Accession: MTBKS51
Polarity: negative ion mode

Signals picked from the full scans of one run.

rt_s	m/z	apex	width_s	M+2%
1034	1091.834	9.8e1	7	-
1034	1123.877	6.7e1	6	-
1036	997.817	8.9e1	8	-
1036	479.350	3.6e2	3	-
1037	1149.879	9.7e1	11	-
1039	999.829	9.2e1	5	-
1039	1136.879	7.0e1	3	-
1039	769.463	7.4e1	5	-
1040	669.530	1.5e3	8	15
1040	805.626	9.7e1	8	-
1040	997.804	8.0e1	10	-
1040	1033.788	7.0e1	6	-
1041	527.457	1.7e2	7	-
1041	527.451	1.6e2	10	19
1041	981.802	8.3e1	8	-
1043	200.864	9.3e1	25	-
1043	952.783	8.9e1	10	-
1043	1161.878	6.8e1	10	-
1044	683.516	2.0e2	9	-
1044	1033.788	6.8e1	16	-
1045	1109.866	9.3e1	6	-
1045	1136.882	7.2e1	12	-
1046	1089.836	6.8e1	15	-
1047	1149.870	1.0e2	14	-
1047	697.523	3.9e2	8	22
1047	1129.866	6.9e1	5	-
1048	641.494	9.3e1	4	-
1048	573.446	1.0e2	6	-
1048	805.625	9.7e1	8	-
1049	685.505	8.6e1	4	-
1049	902.702	7.1e1	4	-
1049	845.622	7.8e1	8	-
1049	1136.861	7.6e1	6	-
1050	966.815	7.6e1	5	-
1051	1011.813	6.8e1	14	-
1052	1123.876	7.7e1	10	-
1052	465.349	3.6e2	16	-
1052	437.350	7.5e1	16	-
1052	1109.889	7.0e1	8	-
1053	1135.874	1.5e2	11	-
1053	981.794	8.1e1	9	-
1053	117.926	7.3e1	5	-
1053	952.784	6.8e1	6	-
1055	915.680	1.2e2	3	-
1056	114.939	2.8e2	6	-
1056	203.874	1.6e2	5	-
1056	205.871	1.3e2	5	-
1056	1101.841	7.7e1	18	-
1057	466.348	9.1e1	12	-
1057	214.841	7.2e1	4	-
1058	669.501	9.9e2	6	15
1058	981.789	9.2e1	6	-
1058	1127.852	8.3e1	12	-
1059	685.522	3.3e2	7	-
1059	452.342	8.9e1	7	-
1059	1101.853	7.2e1	7	-
1060	479.332	7.9e1	12	-
1060	1149.883	1.1e2	13	-
1060	466.356	8.6e1	4	-
1060	1129.856	7.4e1	15	-
1060	1141.868	7.1e1	20	-
1060	1103.844	7.1e1	13	-
1061	683.511	1.8e2	23	-
1061	573.442	9.7e1	13	-
1061	1106.877	1.5e3	49	-
1061	1119.877	1.1e3	60	39
1061	885.688	2.7e2	11	-
1061	1147.877	1.8e2	54	-
1061	980.797	1.7e2	27	-
1061	999.823	1.4e2	25	-
1061	1033.785	7.1e1	6	-
1061	918.681	6.9e1	11	-
1062	1091.860	1.2e2	12	-
1062	888.680	1.1e2	8	-
1062	1109.887	8.2e1	10	-
1062	1195.869	6.7e1	5	-
1063	529.434	4.6e2	7	-
1063	915.669	2.5e2	12	-
1063	886.690	1.8e2	13	-
1063	1161.883	7.7e1	8	66
1063	997.805	7.5e1	8	-
1063	1089.834	7.3e1	7	-
1063	902.696	8.0e1	5	-
1064	1108.883	2.3e2	50	-
1064	1122.883	1.8e2	59	-
1064	965.795	1.3e2	4	-
1064	917.681	1.2e2	14	-
1064	1000.831	9.9e1	9	-
1064	1105.872	1.8e3	49	-
1065	697.491	2.4e3	5	16
1065	887.681	2.0e2	11	-
1065	797.420	1.9e2	5	-
1065	719.477	1.8e2	6	-
1065	1135.878	1.7e2	11	-
1065	1148.884	1.6e2	15	-
1065	952.792	1.0e2	9	-
1065	573.449	8.8e1	4	-
1065	437.348	6.7e1	6	-
1065	685.508	1.3e2	4	-
1065	1092.857	1.0e2	40	-
1066	613.437	2.2e2	7	-
1067	871.675	7.0e1	3	-
1068	965.812	1.1e2	3	-
1068	805.637	9.4e1	5	-
1068	117.929	6.8e1	13	-
1069	708.474	8.4e1	3	-
1069	101.942	7.5e1	4	-
1069	815.510	6.1e2	4	-
1069	198.928	6.0e2	2	-
1069	461.795	2.0e2	3	-
1069	582.716	1.9e2	3	-
1069	379.793	1.7e2	3	-
1069	841.549	1.7e2	3	-
1069	494.783	1.5e2	3	-
1069	757.600	1.3e2	4	-
1069	852.531	1.2e2	3	-
1069	377.808	1.2e2	3	-
1069	735.591	1.2e2	2	-
1069	799.567	1.2e2	3	-
1069	663.661	1.1e2	3	-
1069	579.722	1.1e2	2	-
1069	801.580	1.1e2	3	-
1069	856.528	8.9e1	3	-
1069	996.449	8.1e1	3	-
1070	190.932	7.8e2	3	-
1070	146.941	3.9e2	4	-
1070	699.643	1.6e2	3	-
1070	504.731	1.6e2	2	-
1070	387.800	1.5e2	3	-
1070	572.716	1.4e2	3	-
1070	274.865	1.3e2	3	-
1070	962.472	1.1e2	3	-
1070	417.806	1.0e2	3	-
1070	603.690	8.6e1	4	-
1070	419.806	8.4e1	3	-
1070	803.559	7.8e1	5	-
1070	611.716	3.0e2	3	-
1070	421.800	1.8e2	4	-
1070	566.722	1.7e2	4	-
1070	763.586	1.4e2	4	-
1070	804.570	1.2e2	3	-
1070	347.807	1.1e2	3	-
1070	508.726	1.1e2	3	-
1070	186.886	9.8e1	2	-
1070	162.938	8.4e1	4	-
1070	378.792	6.9e1	4	-
1071	102.950	3.3e2	4	-
1071	420.794	2.4e2	3	-
1071	537.722	1.8e2	3	-
1071	218.874	1.6e2	5	-
1071	800.577	1.5e2	4	-
1071	541.721	1.4e2	3	-
1071	391.794	1.1e2	4	-
1071	174.881	9.4e1	4	-
1071	742.579	8.5e1	2	-
1071	263.872	2.1e2	4	-
1071	307.859	1.9e2	3	-
1071	173.876	1.7e2	3	-
1071	217.869	1.7e2	4	-
1071	453.787	9.1e1	6	-
1071	375.798	8.0e1	3	-
1073	126.887	1.3e2	4	-
1073	160.845	5.4e2	2	-
1073	125.877	2.1e2	3	-
1073	127.875	1.6e2	3	-
1073	287.808	8.7e1	3	-
1073	128.883	8.3e1	3	-
1073	163.849	7.2e1	3	-
1074	141.873	1.5e2	3	-
1074	122.897	9.2e1	2	-
1074	253.843	8.0e1	7	-
1075	116.931	1.0e2	5	-
1075	136.914	8.3e1	9	-
1075	611.707	6.7e1	4	-
1076	582.704	7.0e1	4	-
1076	615.712	9.4e1	4	-
1076	654.651	8.7e1	9	-
1077	262.866	1.6e2	14	-
1077	570.717	1.4e2	3	-
1077	145.934	6.8e1	13	-
1078	102.951	2.3e2	18	-
1078	173.876	1.4e2	17	-
1078	146.942	1.8e2	14	-
1078	217.866	1.4e2	12	-
1079	190.933	2.7e2	13	-
1079	525.718	8.2e1	11	-
1079	420.791	8.2e1	8	-
1079	671.650	8.0e1	12	-
1080	307.862	1.8e2	13	-
1080	453.792	1.2e2	12	-
1080	263.872	1.7e2	16	-
1080	469.783	8.9e1	9	-
1080	336.861	8.3e1	8	-
1081	334.796	8.7e1	9	-
1081	174.882	7.4e1	14	-
1083	352.858	8.1e1	9	-
1083	364.802	6.9e1	9	-
1088	217.869	8.0e1	3	-
1088	570.715	7.4e1	4	-
